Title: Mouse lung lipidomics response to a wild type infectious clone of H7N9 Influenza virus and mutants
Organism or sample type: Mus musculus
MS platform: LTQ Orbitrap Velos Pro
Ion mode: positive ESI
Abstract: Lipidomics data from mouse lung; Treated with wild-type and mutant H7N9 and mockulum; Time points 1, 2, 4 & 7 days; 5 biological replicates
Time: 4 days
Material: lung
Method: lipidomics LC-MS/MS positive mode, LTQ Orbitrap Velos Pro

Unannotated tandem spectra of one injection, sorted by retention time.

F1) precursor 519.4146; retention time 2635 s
237.2204	9.35
255.2202	9.76
267.1493	7.80
271.1275	12.30
281.1775	14.18
283.1450	8.50
284.2497	7.78
313.2246	14.88
314.0972	8.07
325.1277	10.88
373.3602	10.30
390.2263	9.42
395.8929	9.16
401.2046	8.24
415.1438	26.17
438.1367	9.09
445.3343	19.84
456.2633	21.74
459.3895	34.03
461.4189	25.10
462.3695	9.57
474.4189	87.94
484.3277	13.32
491.2721	8.85
500.5170	17.46
501.5303	100.00
502.5727	49.05
503.2522	36.13

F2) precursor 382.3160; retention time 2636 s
103.0754	100.00
115.1354	4.34
156.8142	3.74
319.8920	4.28
326.1352	3.98
326.2204	10.02
339.1900	3.95
382.3156	18.80

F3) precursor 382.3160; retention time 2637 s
100.1228	1.57
103.0659	100.00
123.0757	2.01
171.1206	1.30
175.0895	51.03
203.0562	1.04
238.2245	1.00
265.1660	1.05
282.2692	1.61
283.2072	1.71
292.3531	1.17
296.9393	1.65
308.3827	1.45
310.2514	2.54
311.8517	2.11
319.2791	2.43
322.1781	6.92
324.2058	1.60
326.3227	5.66
336.3611	3.02
337.1857	19.23
339.1037	1.47
341.1972	1.43
345.7273	1.29
364.2886	27.73
365.3859	7.70

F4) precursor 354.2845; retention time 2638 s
103.0423	100.00
119.0325	1.10
175.0814	68.65
267.0217	4.53
296.3200	1.18
309.3396	5.02
336.4150	11.02
337.2653	32.52

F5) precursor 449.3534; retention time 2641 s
85.0802	20.52
99.0739	17.69
100.0692	8.90
101.1210	1.23
141.1081	65.04
142.1198	57.71
143.1001	14.45
148.9604	6.13
149.9821	5.21
151.1051	2.31
288.3349	6.41
289.1959	46.61
290.1409	90.38
291.1369	100.00
307.2092	3.41
308.1956	20.50
309.2297	16.36
313.2675	1.58
389.3526	1.70
391.4542	1.40
393.1857	3.40
404.3685	4.91
413.3416	1.01
431.2689	12.35
432.2144	3.27
433.1632	4.18

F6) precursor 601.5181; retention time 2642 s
133.0327	3.01
135.0196	2.86
149.0831	3.28
153.0496	2.52
161.1021	3.38
163.2017	4.13
173.1406	2.46
175.0835	3.70
177.1572	2.71
189.1450	2.58
245.1306	3.86
247.2690	4.77
263.1613	17.37
265.2229	25.49
271.2512	2.74
289.2554	2.65
313.3055	9.66
314.3350	4.36
315.3499	3.42
319.2489	26.03
321.2385	6.00
339.2276	3.11
345.2543	5.43
509.5960	2.37
527.4884	10.64
545.5571	5.83
583.4821	4.89
601.5245	100.00

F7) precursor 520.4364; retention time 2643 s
123.0839	10.66
184.1214	7.07
221.2350	5.56
265.2855	6.79
281.0795	6.35
388.2934	5.71
391.3370	11.85
392.3423	6.26
405.4940	5.38
417.1026	10.52
431.1826	6.49
434.4686	5.60
447.2754	8.58
448.4363	13.96
451.2162	6.60
458.4065	8.00
461.4565	23.05
462.4616	7.85
463.3670	17.64
465.3244	6.06
475.4993	9.34
476.3877	42.33
485.5285	14.49
486.3679	6.99
502.7409	15.23
503.5205	100.00
504.4740	52.69
505.2183	10.19

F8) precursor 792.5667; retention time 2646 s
184.0429	1.36
198.9655	1.20
385.3235	1.55
437.2262	14.93
463.2649	2.46
465.3124	1.28
575.5475	100.00
605.5981	4.50
606.6031	6.23
607.6115	37.84
621.5450	3.49
651.5616	10.83
694.5526	1.17
729.6495	1.43
747.1337	1.65
774.5442	6.31
775.6163	3.73

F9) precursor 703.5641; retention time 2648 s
183.9745	100.00
184.9495	31.15
185.9666	13.43
643.6414	1.46
644.4923	1.28
645.4841	1.08
685.5991	24.12
703.5673	3.48

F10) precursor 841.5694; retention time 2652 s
184.0237	2.09
561.6006	1.25
575.4226	1.10
586.3522	1.24
602.3254	1.20
603.5934	1.37
625.6072	22.89
639.6077	1.55
655.6082	5.34
656.6876	13.96
657.6057	100.00
658.4269	3.77
679.5173	1.27
701.5859	1.73
702.4797	2.76
723.6271	4.32
724.7036	1.19
744.5758	2.27
755.4545	1.26
757.6539	1.40
779.4927	1.29
781.8232	1.11
782.5920	2.76
783.5500	2.64
784.4629	2.85
813.4739	1.14
824.4166	6.66
825.4070	4.71

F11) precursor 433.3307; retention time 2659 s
99.0641	12.50
127.0282	48.24
141.0685	63.53
148.9723	23.55
209.0883	4.74
210.9915	5.91
239.0273	1.63
269.0808	2.09
275.0676	88.09
289.0577	100.00
289.8258	2.74
293.2020	27.17
307.1573	20.02
313.3753	3.25
318.9602	6.34
320.9177	41.06
321.9172	4.34
322.8651	32.69
335.1073	2.26
345.0768	2.72
370.4124	3.71
373.2531	2.83
374.4625	2.37
388.2895	2.59
397.4699	2.78
415.4716	17.29
416.3919	2.19
424.7784	2.14

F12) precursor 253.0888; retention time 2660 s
81.1009	2.91
85.0786	1.52
111.1281	2.93
123.1303	3.76
137.1417	8.21
139.1349	3.04
143.0737	2.43
147.0042	1.99
153.1589	4.77
155.0794	3.32
165.1845	3.67
168.9916	4.65
175.0056	4.94
177.0946	4.34
179.0367	2.23
183.1067	3.77
189.0603	1.94
191.2384	2.57
192.9049	11.50
195.0607	62.50
197.0739	8.22
198.0563	1.96
207.1970	15.41
208.1649	3.01
210.9514	79.79
217.1033	18.43
235.1131	100.00
236.1808	6.09

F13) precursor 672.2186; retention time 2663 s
148.9973	4.03
149.0448	13.00
163.0603	27.76
167.0550	2.10
181.0710	8.42
221.0837	14.79
225.0424	4.47
237.0789	100.00
239.0946	7.14
241.0382	2.42
253.0742	2.33
266.9978	1.89
281.0512	15.22
285.0091	9.72
297.0451	3.96
299.0617	20.57
311.0979	21.17
327.0926	23.06
344.9760	2.53
355.0695	66.36
359.0297	2.77
400.9844	5.94
401.1104	2.33
415.0368	8.80
418.9942	3.52
429.0914	2.00
489.0534	1.72
523.4694	1.63

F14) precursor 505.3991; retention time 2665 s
153.0169	6.10
221.2560	6.09
255.2658	7.02
281.1247	17.60
283.0715	29.71
285.1486	7.62
307.2829	4.85
343.1149	15.72
344.2560	7.53
363.1685	10.42
364.3784	6.51
393.3470	6.66
406.4145	6.36
408.3603	13.98
415.2660	5.62
416.0945	4.81
417.1841	5.14
443.4927	5.66
445.4402	20.39
447.3489	9.71
459.5197	19.27
460.3959	100.00
461.3674	34.47
469.5062	5.11
487.5337	50.93
488.4009	9.86
489.2064	10.57
496.5160	5.62

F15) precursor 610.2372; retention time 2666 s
104.1070	36.08
105.1104	4.22
149.0445	16.91
176.1412	3.49
184.0731	71.39
185.0773	19.58
221.0844	29.93
225.0431	3.54
237.0797	11.35
239.0941	11.47
281.0498	13.04
285.0097	31.74
299.0620	14.61
344.9845	2.75
355.0695	100.00
400.9862	6.44
415.0345	8.73
418.9926	6.09
447.3347	4.88
462.5524	2.87
591.4589	6.64

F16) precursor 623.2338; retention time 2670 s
169.0799	19.38
291.1901	17.79
313.2930	56.13
337.3592	22.40
353.2726	21.37
361.2142	19.73
371.1361	20.49
372.1427	36.10
417.2109	15.02
433.0948	15.23
507.3045	13.47
511.1607	22.73
535.2222	13.73
549.2230	20.21
559.4502	29.13
560.4939	17.06
563.4235	67.14
564.4346	36.38
565.3224	20.83
567.4274	77.05
577.5414	57.43
578.5369	56.34
587.4828	27.96
593.4596	17.59
604.5241	21.64
605.5037	100.00
606.4927	19.69
613.7831	16.20

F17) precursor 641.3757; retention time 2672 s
194.9910	100.00
327.3396	2.87
341.3464	4.72
354.4279	3.60
355.4016	3.25
369.3833	3.45
433.1163	5.48
434.2323	3.52
456.2886	9.84
469.4901	4.07
479.2903	3.05
495.4011	3.26
517.5485	39.43
518.5185	3.19
520.5051	4.42
536.5101	2.72
549.7546	2.83
562.9006	3.74
565.4991	4.23
578.5792	7.53
581.6178	6.49
582.4230	3.72
583.3776	8.07
584.3487	3.04
595.8032	3.93
596.5549	4.84
623.1964	19.34
624.4135	11.19

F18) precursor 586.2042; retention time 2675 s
163.0604	1.93
165.0572	1.07
237.0792	66.41
238.0796	38.92
239.0759	100.00
240.0770	21.30
241.0720	15.27
311.0979	2.09
312.0982	2.48
313.0952	7.58
314.0966	2.51
315.0930	2.81

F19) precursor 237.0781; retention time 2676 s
116.9682	27.42
134.9788	3.38
152.9893	0.82
195.0361	31.40
207.0317	0.55
207.0687	0.81
223.0637	3.54
237.0794	100.00

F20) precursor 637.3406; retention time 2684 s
281.0874	2.87
297.1280	1.05
311.1299	3.66
315.1118	1.44
319.1260	2.23
337.1969	4.17
353.1986	6.59
355.2068	1.23
367.2131	11.25
371.1960	1.22
375.1226	40.16
376.0898	2.44
385.3075	3.99
417.1673	4.14
431.1964	100.00
432.1816	5.69
581.2844	7.93
605.4494	1.29
619.4586	1.29

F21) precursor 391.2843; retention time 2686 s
113.0940	36.72
148.9561	100.00
166.9778	20.50
233.1575	2.07
259.8556	3.41
261.1116	20.34
279.1330	94.53
279.8845	1.29
328.2751	1.12
333.2231	1.16
346.2122	1.31
355.2939	1.13
373.2511	5.73

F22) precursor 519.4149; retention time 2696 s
165.2037	4.92
209.1665	12.45
251.2257	5.21
255.3022	7.15
281.0589	14.70
281.9897	8.33
329.2283	10.85
331.3024	5.25
341.3203	6.87
349.3307	6.19
369.3462	5.22
374.3177	6.70
379.3828	4.75
407.1272	6.52
415.0722	29.61
431.3395	6.82
439.3456	4.89
443.4872	5.00
445.4249	8.94
456.3140	15.05
459.4319	13.67
461.3230	7.17
474.3113	52.00
476.6725	6.49
500.5283	45.09
501.5301	100.00
502.6983	9.74
503.3822	21.73

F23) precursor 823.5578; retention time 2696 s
104.1069	12.14
113.8606	1.30
120.9660	6.06
146.9824	2.69
183.1061	1.35
184.0733	37.48
185.0766	5.40
206.0558	4.29
222.0139	30.88
223.0166	2.88
237.7334	1.38
246.9051	2.10
288.9809	1.40
305.9804	100.00
311.2382	1.76
313.9218	1.35
332.8130	1.33
341.3046	5.10
385.2732	3.20
415.9302	1.37
538.4520	3.52
584.6143	1.30
597.6452	1.48
602.5225	2.27
624.4928	1.67
628.5062	1.57
646.4573	7.11
727.5865	1.36

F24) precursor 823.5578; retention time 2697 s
184.0794	15.69
222.0306	22.22
289.9995	5.71
305.9196	98.63
307.0023	9.99
341.2522	22.27
385.3452	18.46
386.4201	6.68
477.3104	6.92
602.5513	6.17
605.3800	7.06
628.7896	14.67
638.6288	21.98
651.6804	7.35
705.8754	8.00
721.6360	7.15
722.6316	15.62
728.4178	11.57
760.6393	9.64
763.5352	9.50
764.6196	12.90
778.5115	23.07
787.5391	19.58
788.6591	9.11
791.8418	7.28
805.5441	100.00
806.5581	21.59
823.5647	27.32

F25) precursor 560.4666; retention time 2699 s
177.0793	3.65
195.0795	5.24
255.2066	4.70
283.0784	4.96
290.0378	3.68
305.1310	4.02
309.2880	7.28
310.2156	4.20
361.3047	4.48
407.3707	8.18
415.3308	4.79
420.1780	6.04
430.4233	8.17
446.4644	3.70
456.5325	4.96
461.4145	100.00
462.2548	4.92
472.4561	8.77
479.3845	3.85
497.4095	40.33
500.4336	5.69
504.3641	4.96
515.3611	34.96
516.5690	4.56
542.4774	52.29
543.2964	29.64
546.3643	3.96
551.6633	6.88

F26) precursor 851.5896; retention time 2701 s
293.3349	1.46
311.3198	2.69
324.3226	31.23
385.2546	18.42
465.2626	1.72
496.2912	7.28
533.5391	1.28
565.3971	1.16
566.3265	28.91
607.5714	100.00
608.4474	2.69
652.6405	1.18
666.7247	2.20
750.6558	1.41
788.5933	2.05
792.7156	1.37
793.5646	1.70
805.9028	3.63
806.5911	28.59
807.6515	1.24
833.6075	2.38
851.5979	56.69

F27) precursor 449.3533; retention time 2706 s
85.0865	23.72
100.0625	10.96
123.0827	1.91
139.1281	1.57
141.0456	65.87
142.1612	46.04
143.1259	13.02
148.9148	9.97
150.0044	6.88
150.9112	2.84
166.9958	1.44
289.1410	49.83
290.1493	99.02
291.0915	100.00
307.2402	7.10
308.1477	21.17
309.1479	25.15
313.2639	3.60
389.3405	4.55
391.2347	3.26
392.3599	1.81
393.1847	5.12
404.2762	5.31
430.0974	3.07
431.3401	19.47
432.3661	1.81
433.2070	5.64
449.3477	15.94

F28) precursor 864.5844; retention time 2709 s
258.0461	36.96
385.2493	13.38
439.3887	7.70
480.4166	7.96
523.1892	15.48
545.3206	10.42
551.3954	7.94
579.4186	7.87
601.6652	37.21
607.6296	54.59
657.5906	9.97
665.5758	13.57
679.6572	100.00
723.6740	11.80
724.6404	51.56
754.4916	8.18
759.7028	9.31
763.4274	41.38
766.7344	8.11
777.5710	37.79
779.5674	9.11
790.4380	15.44
801.0581	12.23
804.6718	20.68
806.6366	25.54
819.8152	12.15
832.5579	73.34
846.4965	61.43

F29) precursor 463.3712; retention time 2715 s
99.0866	29.10
100.1235	16.27
141.0569	45.68
142.1055	30.32
143.1580	7.93
148.9910	9.00
155.0043	23.19
156.1377	28.42
157.1305	10.28
182.9493	7.82
289.2459	25.32
290.1791	47.88
291.2346	48.78
295.1197	9.13
303.2466	14.87
304.1891	34.52
305.1776	39.38
307.1657	7.03
308.1855	22.34
309.2310	28.27
321.3097	8.71
322.2887	22.77
323.2863	25.90
333.0860	15.98
351.1791	39.79
418.3080	8.04
445.3629	49.58
446.1495	100.00

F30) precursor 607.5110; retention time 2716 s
149.0718	5.17
183.1384	3.48
184.0465	8.40
199.2013	3.65
239.2131	3.16
267.3124	6.36
269.2966	3.87
279.2508	100.00
280.1517	3.32
281.1517	3.73
291.2163	5.51
309.2041	7.24
329.3052	3.13
385.1058	4.32
407.3912	3.57
413.3753	4.28
477.3137	3.14
515.6005	5.67
533.5059	4.03
545.6194	4.25
549.4783	7.12
551.4031	6.96
561.7167	3.27
562.5823	3.78
571.6628	5.15
589.5463	44.31
590.5010	52.00
599.2043	5.99

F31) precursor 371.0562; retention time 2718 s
111.0021	2.64
128.9926	14.10
146.9899	11.48
161.0347	1.61
194.9628	27.83
203.0558	2.40
236.9729	2.68
241.1246	11.32
252.9761	1.64
259.1140	47.61
267.0997	2.28
268.2401	2.04
268.9411	2.83
283.0609	3.16
287.0087	3.74
295.0467	13.45
310.2981	1.93
311.0397	6.80
312.7769	2.62
325.1336	2.95
326.2646	4.63
328.1071	2.53
328.9578	100.00
329.8488	1.65
352.3223	3.94
353.1438	26.95
354.3267	5.51
355.0732	79.49

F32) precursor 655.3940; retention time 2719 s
195.0990	78.94
197.1402	15.45
253.1438	14.44
301.0406	16.65
311.1206	12.38
325.1692	12.16
351.1361	13.18
369.3315	18.05
371.3790	22.32
438.2393	13.78
447.2664	11.88
449.2488	17.19
462.2839	12.25
515.5519	14.42
525.2499	14.14
557.4695	18.13
574.5256	15.90
578.3615	13.29
579.6921	11.85
581.1870	15.92
592.7566	28.48
595.6294	19.78
597.5909	21.76
599.4564	25.58
610.1223	22.98
610.9234	15.89
637.3859	100.00
638.3566	40.75

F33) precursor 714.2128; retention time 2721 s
154.9403	40.98
211.0150	30.45
239.1617	8.69
247.1818	13.16
265.2364	52.33
266.2544	9.06
285.3216	14.39
295.3562	7.25
303.2626	40.45
321.3138	14.00
355.0559	32.68
371.1180	32.48
375.2816	58.55
376.2175	13.42
393.2678	76.04
394.3652	10.01
401.2793	16.02
402.2801	6.46
419.2620	23.23
431.3057	7.59
449.2651	33.78
450.2583	8.25
457.3343	11.79
475.4092	21.15
577.5754	100.00
578.5853	58.25
669.4114	17.67
696.6370	8.56

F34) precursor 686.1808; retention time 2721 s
149.0446	14.79
184.0731	7.23
207.0319	3.99
221.0849	12.90
223.0639	21.78
225.0428	20.14
227.0385	3.23
239.0948	6.59
240.0958	3.11
266.9999	4.80
281.0510	16.92
285.0098	33.33
287.0081	3.76
299.0618	26.61
341.0172	18.60
342.0180	9.62
343.0164	11.86
355.0700	100.00
356.0688	4.50
357.0675	14.82
359.0277	28.05
360.0278	13.34
361.0271	22.14
371.0944	3.53
429.0892	14.01
430.0852	3.87
431.0882	7.09
562.1807	3.11

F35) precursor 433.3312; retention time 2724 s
98.9842	100.00
104.9917	1.54
107.9206	1.04
149.0232	41.99
163.9463	1.01
167.0340	1.44
186.9947	1.44
208.9526	8.82
210.9501	12.37
239.0006	2.40
313.2751	2.79

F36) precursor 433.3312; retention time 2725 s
99.1012	18.70
127.0283	63.67
141.0782	78.56
148.9695	22.51
208.9772	1.85
210.9717	4.48
239.0750	2.62
268.9901	2.49
275.0998	98.73
279.3423	1.77
289.1007	100.00
290.0000	1.79
293.1202	31.76
307.1627	27.29
319.0139	8.14
319.7843	1.52
320.9110	47.49
321.9482	3.71
322.9236	36.60
323.9322	2.01
345.0517	4.47
370.2785	4.11
373.2832	1.80
387.3592	1.45
388.3069	6.93
391.0822	2.17
415.3147	18.32
416.2190	3.43

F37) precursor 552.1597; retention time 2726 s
221.1336	1.09
237.0492	100.00
239.2328	2.97
371.1586	1.14
489.4184	1.02
502.2692	1.27
503.1349	21.62
507.4435	3.11
533.7501	3.18
534.9986	25.32

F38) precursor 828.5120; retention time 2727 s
184.0619	4.04
221.9586	62.40
222.8149	1.84
306.0255	1.07
444.3451	2.20
487.2534	6.08
518.3511	1.47
588.2645	10.66
607.5292	11.28
629.5425	11.58
630.5870	1.26
634.4445	2.48
643.6854	6.96
687.4226	1.32
718.5664	1.18
727.4937	100.00
728.5060	10.61
741.5588	3.05
768.6039	1.51
769.6797	3.85
770.7188	1.29
792.4363	1.35
796.6947	2.13
810.0302	2.36
810.6906	7.34
811.5024	1.18

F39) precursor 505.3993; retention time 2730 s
151.1308	5.48
174.1072	4.25
221.0816	4.88
281.0327	36.23
282.0563	17.07
283.1109	50.63
311.1977	8.05
333.2535	8.30
334.1321	4.32
341.2081	6.09
343.1320	11.72
350.3737	4.70
407.3384	8.61
416.4827	5.64
417.1455	21.69
421.4398	4.25
441.3093	4.61
444.9034	7.76
445.7098	5.44
447.3550	6.78
459.3809	13.81
460.4030	100.00
461.4793	5.85
462.2106	6.75
487.3394	69.78
488.2616	9.81
489.1196	9.66
496.9358	9.61

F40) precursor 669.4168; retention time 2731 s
313.3824	13.10
325.1420	15.07
369.2594	17.49
416.1180	19.12
425.2896	12.00
431.1888	25.73
432.1236	51.79
474.1089	15.74
484.3827	24.27
503.1973	25.84
504.1059	67.67
522.2364	12.88
544.5127	20.75
563.3530	34.35
564.2043	98.46
571.5981	38.59
575.5842	17.22
593.0427	18.77
605.4824	20.42
606.4713	37.31
609.4940	26.47
610.5117	15.22
611.3506	38.76
613.2556	100.00
623.2220	24.89
624.4490	63.69
650.7279	32.95
651.5445	44.59

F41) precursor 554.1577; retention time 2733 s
107.9554	2.13
114.9145	1.96
237.0788	100.00
238.0791	29.08
239.0755	53.32
255.1564	2.50
398.9850	2.18
415.2441	2.38
495.7550	2.13
538.5637	2.42

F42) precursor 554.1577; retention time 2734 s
237.0336	100.00
238.0348	32.42
239.0316	67.77
255.2119	1.06
473.5772	1.03
491.5378	2.16
504.0027	3.38
505.0746	41.55
505.7829	1.63
508.4951	1.99
509.5040	4.48
522.2119	1.18
535.7947	6.98
536.9889	46.34

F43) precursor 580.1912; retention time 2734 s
152.1121	7.61
221.1401	7.07
237.0399	17.16
239.2387	11.09
240.2741	25.31
248.2747	9.15
265.2643	30.96
266.2030	34.94
267.2938	19.15
422.2968	8.56
425.1833	11.32
426.2284	7.23
439.1860	15.19
440.1849	8.23
482.5268	22.62
490.0240	8.42
503.2398	13.79
504.7098	7.96
505.4754	18.03
517.5098	32.88
520.5633	9.21
524.1727	10.20
535.5573	66.59
548.4559	7.93
561.7673	24.42
562.5125	100.00
563.4666	17.22
564.1834	14.16

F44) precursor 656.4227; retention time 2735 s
118.0498	3.41
443.1769	2.23
444.1790	4.85
499.2393	33.94
500.2423	100.00
555.3018	11.55
556.3047	67.29
611.3611	1.05
612.3669	16.36

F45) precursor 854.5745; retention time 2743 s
95.0854	2.83
102.0553	1.94
104.1081	1.90
109.1003	2.04
120.9662	21.50
121.0240	2.01
121.1017	2.64
124.0371	7.20
145.0989	1.86
184.0731	47.02
207.9977	5.39
222.0135	100.00
237.0804	3.76
240.9313	1.98
251.9357	1.89
305.9811	6.28
485.2122	1.93
486.1466	1.93
487.2203	11.05
521.4452	1.85
523.1599	1.76
531.0548	1.78
537.1120	1.79
553.3013	2.73
641.5559	1.75
655.5045	9.25
753.4905	3.12
767.4578	8.66

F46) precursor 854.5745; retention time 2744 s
184.1458	9.08
221.9741	53.71
305.8912	4.21
487.4590	3.61
494.3734	4.52
567.1934	6.65
570.4770	5.25
583.5770	4.57
588.4182	10.28
608.6439	4.47
610.7079	4.71
633.6166	16.66
655.6648	17.31
669.6715	73.54
698.4109	3.89
713.3531	5.47
726.7042	8.29
753.5314	100.00
756.7749	4.67
766.7782	5.22
767.6366	34.74
780.3693	6.13
791.6348	6.17
794.7489	4.03
796.7223	5.43
809.8062	4.69
836.7018	33.52
837.7773	12.34

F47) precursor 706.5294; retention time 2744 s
124.9998	3.16
184.0732	100.00
185.0768	21.53
186.0775	10.07

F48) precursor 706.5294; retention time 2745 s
183.9607	100.00
184.9666	28.17
185.9805	12.38
661.4883	1.75
688.6508	2.11

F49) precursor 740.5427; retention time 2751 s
265.2369	1.41
266.1687	1.72
304.2629	1.08
376.2322	1.40
377.1457	2.78
380.3353	1.05
458.3194	1.10
599.5123	10.25
604.5670	2.46
617.6163	1.24
639.3403	8.73
642.5392	1.33
647.5034	3.19
659.5594	1.40
664.4407	1.10
677.5623	2.46
681.5931	2.00
695.4138	100.00
696.2366	4.49
722.5698	5.92
723.5155	2.90

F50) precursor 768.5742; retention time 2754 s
95.0856	4.34
97.1013	2.21
109.1012	4.36
123.1168	2.59
137.1326	1.53
184.0732	3.03
198.9740	21.44
199.9768	1.11
216.9844	1.75
221.2256	1.08
239.2368	9.50
313.2737	15.99
489.2571	1.57
490.2607	1.07
511.2406	1.84
512.2451	1.07
551.5026	100.00

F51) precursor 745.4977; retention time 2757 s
176.8899	2.34
183.9661	1.49
194.9163	100.00
415.1455	3.00
489.2999	4.05
507.3141	2.20
551.5082	74.90
552.4225	1.74
573.5060	48.44
591.5310	5.49
727.4690	2.78
